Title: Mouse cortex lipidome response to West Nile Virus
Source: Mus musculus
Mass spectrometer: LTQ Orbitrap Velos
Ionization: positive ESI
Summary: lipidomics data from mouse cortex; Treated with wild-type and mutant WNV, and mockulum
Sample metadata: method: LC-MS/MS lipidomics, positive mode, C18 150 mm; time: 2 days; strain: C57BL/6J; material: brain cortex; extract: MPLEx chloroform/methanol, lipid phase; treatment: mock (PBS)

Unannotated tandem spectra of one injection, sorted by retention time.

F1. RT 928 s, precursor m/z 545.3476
++++ [>50%]: m/z 526.349 / 527.345
+++ [15-50%]: m/z 183.970
++ [4-15%]: m/z 185.065
+ [<4%]: m/z 528.287

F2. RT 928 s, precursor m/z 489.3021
++++ [>50%]: m/z 376.174 / 377.177
+++ [15-50%]: m/z 320.112 / 321.115 / 433.240
++ [4-15%]: m/z 319.107 / 375.173
+ [<4%]: m/z 147.050 / 153.947 / 295.702 / 296.689 / 363.399 / 415.181 / 432.238

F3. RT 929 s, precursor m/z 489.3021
++++ [>50%]: m/z 433.227
+++ [15-50%]: m/z 432.262
++ [4-15%]: m/z 377.169
+ [<4%]: m/z 376.229 / 434.314

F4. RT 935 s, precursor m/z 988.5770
++++ [>50%]: m/z 638.523 / 647.187 / 662.074 / 683.031 / 772.749 / 853.659 / 901.661 / 905.566 / 916.087 / 944.298 / 952.505 / 960.572 / 971.538 / 972.451

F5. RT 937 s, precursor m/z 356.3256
++++ [>50%]: m/z 286.009 / 320.255
+++ [15-50%]: m/z 285.009
++ [4-15%]: m/z 227.175 / 267.998 / 269.976 / 287.005 / 313.320 / 339.299
+ [<4%]: m/z 97.113 / 106.858 / 268.978 / 295.032 / 340.038

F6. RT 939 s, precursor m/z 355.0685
++++ [>50%]: m/z 266.954
++ [4-15%]: m/z 285.006 / 339.015
+ [<4%]: m/z 245.181 / 267.817 / 268.936 / 309.260 / 336.286

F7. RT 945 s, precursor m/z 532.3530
++++ [>50%]: m/z 375.171 / 431.233
+++ [15-50%]: m/z 487.296
++ [4-15%]: m/z 532.354
+ [<4%]: m/z 319.109

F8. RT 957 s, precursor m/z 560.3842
++++ [>50%]: m/z 502.288
+++ [15-50%]: m/z 497.489 / 543.318
++ [4-15%]: m/z 399.293 / 475.056 / 499.201 / 500.252 / 515.364 / 525.394 / 542.398
+ [<4%]: m/z 483.411 / 502.943 / 524.322 / 544.290

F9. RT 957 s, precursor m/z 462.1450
++++ [>50%]: m/z 359.027
+++ [15-50%]: m/z 124.937 / 128.953 / 149.045 / 149.121 / 176.992 / 250.184 / 290.284 / 308.294 / 324.820 / 341.018
++ [4-15%]: m/z 104.893

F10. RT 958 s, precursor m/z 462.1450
++++ [>50%]: m/z 445.147
+++ [15-50%]: m/z 444.387
++ [4-15%]: m/z 399.180 / 417.448
+ [<4%]: m/z 123.148 / 308.276 / 346.257 / 359.057 / 381.428 / 384.455 / 401.055 / 402.364 / 426.105 / 446.096

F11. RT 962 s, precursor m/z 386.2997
++++ [>50%]: m/z 341.198 / 368.308
+++ [15-50%]: m/z 197.157 / 228.197 / 262.966 / 285.162 / 323.252 / 326.266 / 369.206
++ [4-15%]: m/z 153.019 / 230.218 / 247.246 / 302.362 / 342.266

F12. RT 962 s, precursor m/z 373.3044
++++ [>50%]: m/z 287.006 / 357.066
++ [4-15%]: m/z 128.953 / 187.096 / 268.996 / 285.009 / 286.011
+ [<4%]: m/z 93.857 / 102.022 / 161.859 / 235.791 / 269.795 / 294.893 / 339.299
